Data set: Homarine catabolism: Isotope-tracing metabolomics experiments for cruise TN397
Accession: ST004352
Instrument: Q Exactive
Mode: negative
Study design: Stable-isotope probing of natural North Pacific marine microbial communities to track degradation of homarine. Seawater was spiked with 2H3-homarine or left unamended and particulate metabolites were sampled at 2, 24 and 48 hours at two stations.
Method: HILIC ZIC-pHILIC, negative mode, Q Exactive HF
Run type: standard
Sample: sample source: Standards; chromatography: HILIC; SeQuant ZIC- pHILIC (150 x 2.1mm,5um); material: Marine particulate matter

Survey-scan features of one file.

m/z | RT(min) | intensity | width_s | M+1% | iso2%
293.1765 | 2.87 | 5.8e4 | 29 | - | -
141.0548 | 2.87 | 4.2e4 | 17 | - | -
263.0655 | 2.90 | 4.7e4 | 23 | - | -
80.0106 | 2.91 | 4.3e4 | 12 | - | -
116.9275 | 2.93 | 3.8e5 | 5 | - | -
277.0600 | 2.93 | 1.6e5 | 26 | - | -
228.0697 | 2.93 | 5.6e4 | 13 | - | -
103.0390 | 2.95 | 2.9e5 | 18 | - | -
87.0440 | 2.96 | 5.2e5 | 4 | - | -
115.0058 | 2.98 | 4.3e4 | 9 | - | -
279.0568 | 2.99 | 6.6e4 | 29 | - | -
179.0569 | 2.99 | 5.2e4 | 27 | - | -
211.0735 | 3.01 | 5.5e4 | 9 | - | -
103.0390 | 3.02 | 4.4e5 | 4 | - | -
61.0011 | 3.02 | 4.3e5 | 11 | - | -
221.1547 | 3.04 | 5.6e4 | 20 | - | -
473.2829 | 3.04 | 3.8e4 | 7 | - | -
61.0173 | 3.05 | 4.1e5 | 6 | - | -
304.0790 | 3.05 | 3.0e5 | 28 | - | -
242.0864 | 3.05 | 8.1e4 | 30 | - | -
116.9334 | 3.05 | 5.1e4 | 15 | - | -
83.0127 | 3.07 | 3.9e4 | 14 | - | -
91.0389 | 3.08 | 5.0e4 | 18 | - | -
452.1718 | 3.08 | 4.7e4 | 5 | - | -
147.0114 | 3.08 | 4.3e4 | 5 | - | -
78.9177 | 3.10 | 3.0e5 | 56 | - | -
214.0802 | 3.10 | 9.6e4 | 31 | - | -
99.0553 | 3.10 | 5.5e4 | 16 | - | -
117.0912 | 3.13 | 5.8e4 | 25 | - | -
187.0734 | 3.13 | 4.9e4 | 4 | - | -
237.0892 | 3.13 | 4.6e4 | 7 | - | -
146.0464 | 3.13 | 4.5e4 | 5 | - | -
103.0390 | 3.14 | 4.9e5 | 7 | - | -
116.9275 | 3.16 | 3.8e5 | 97 | - | -
61.0270 | 3.16 | 1.1e5 | 16 | - | -
61.0365 | 3.16 | 8.1e4 | 31 | - | -
111.0441 | 3.16 | 4.4e4 | 7 | - | -
215.1046 | 3.16 | 4.1e4 | 11 | - | -
213.0893 | 3.17 | 1.1e5 | 23 | - | -
112.0142 | 3.17 | 6.1e4 | 17 | - | -
94.0035 | 3.17 | 5.8e4 | 30 | - | -
159.0305 | 3.17 | 4.8e4 | 7 | - | -
149.0542 | 3.17 | 3.7e4 | 7 | - | -
93.0195 | 3.19 | 3.7e4 | 14 | - | -
214.0813 | 3.20 | 8.7e4 | 6 | - | -
336.3280 | 3.20 | 7.7e4 | 18 | - | -
228.0889 | 3.20 | 6.1e4 | 13 | - | -
191.0568 | 3.20 | 4.3e4 | 9 | - | -
144.0559 | 3.22 | 2.4e5 | 21 | - | -
191.0933 | 3.22 | 1.2e5 | 5 | - | -
188.0573 | 3.22 | 9.8e4 | 14 | - | -
203.0934 | 3.22 | 8.9e4 | 16 | - | -
187.0733 | 3.22 | 8.6e4 | 21 | - | -
176.0824 | 3.22 | 8.5e4 | 11 | - | -
117.0196 | 3.22 | 7.5e4 | 15 | - | -
169.0513 | 3.22 | 7.4e4 | 12 | - | -
101.0345 | 3.22 | 7.3e4 | 52 | - | -
80.0242 | 3.22 | 6.7e4 | 10 | - | -
114.9351 | 3.22 | 6.4e4 | 10 | - | -
125.0711 | 3.22 | 6.4e4 | 27 | - | -
93.0276 | 3.22 | 6.2e4 | 11 | - | -
108.0323 | 3.22 | 5.2e4 | 9 | - | -
189.0890 | 3.22 | 5.1e4 | 12 | - | -
137.0711 | 3.22 | 5.1e4 | 27 | - | -
149.0823 | 3.22 | 5.1e4 | 4 | - | -
228.0697 | 3.22 | 4.3e4 | 15 | - | -
110.0713 | 3.22 | 4.0e4 | 25 | - | -
199.0620 | 3.22 | 3.7e4 | 15 | - | -
139.0505 | 3.23 | 6.1e4 | 35 | - | -
97.0648 | 3.23 | 4.4e4 | 21 | - | -
176.0572 | 3.25 | 6.1e4 | 20 | - | -
117.0448 | 3.25 | 5.9e4 | 49 | - | -
95.9750 | 3.25 | 5.9e4 | 66 | - | -
211.0735 | 3.25 | 5.7e4 | 11 | - | -
141.0548 | 3.25 | 5.6e4 | 6 | - | -
139.0616 | 3.25 | 5.0e4 | 8 | - | -
200.0575 | 3.25 | 4.4e4 | 10 | - | -
131.0434 | 3.25 | 3.7e4 | 5 | - | -
117.9276 | 3.27 | 4.2e4 | 6 | - | -
119.0435 | 3.27 | 4.1e4 | 9 | - | -
76.9869 | 3.28 | 4.1e5 | 5 | - | -
143.0354 | 3.28 | 6.1e4 | 20 | - | -
88.0393 | 3.30 | 5.7e4 | 13 | - | -
293.1765 | 3.31 | 7.2e4 | 11 | - | -
473.2835 | 3.31 | 6.0e4 | 18 | - | -
157.0114 | 3.33 | 5.8e4 | 24 | - | -
66.0166 | 3.33 | 5.5e4 | 7 | - | -
239.1129 | 3.33 | 4.7e4 | 38 | - | -
107.0491 | 3.33 | 4.2e4 | 10 | - | -
61.0043 | 3.34 | 9.7e4 | 28 | - | -
179.0567 | 3.34 | 5.0e4 | 10 | - | -
126.0299 | 3.34 | 4.9e4 | 12 | - | -
85.0032 | 3.34 | 4.1e4 | 12 | - | -
119.0479 | 3.34 | 3.9e4 | 5 | - | -
117.0189 | 3.36 | 7.6e4 | 10 | - | -
123.9542 | 3.36 | 3.6e4 | 10 | - | -
61.0175 | 3.37 | 5.0e5 | 5 | - | -
61.0270 | 3.37 | 1.1e5 | 14 | - | -
248.7664 | 3.37 | 6.3e4 | 13 | - | -
108.0556 | 3.39 | 4.9e5 | 16 | - | -
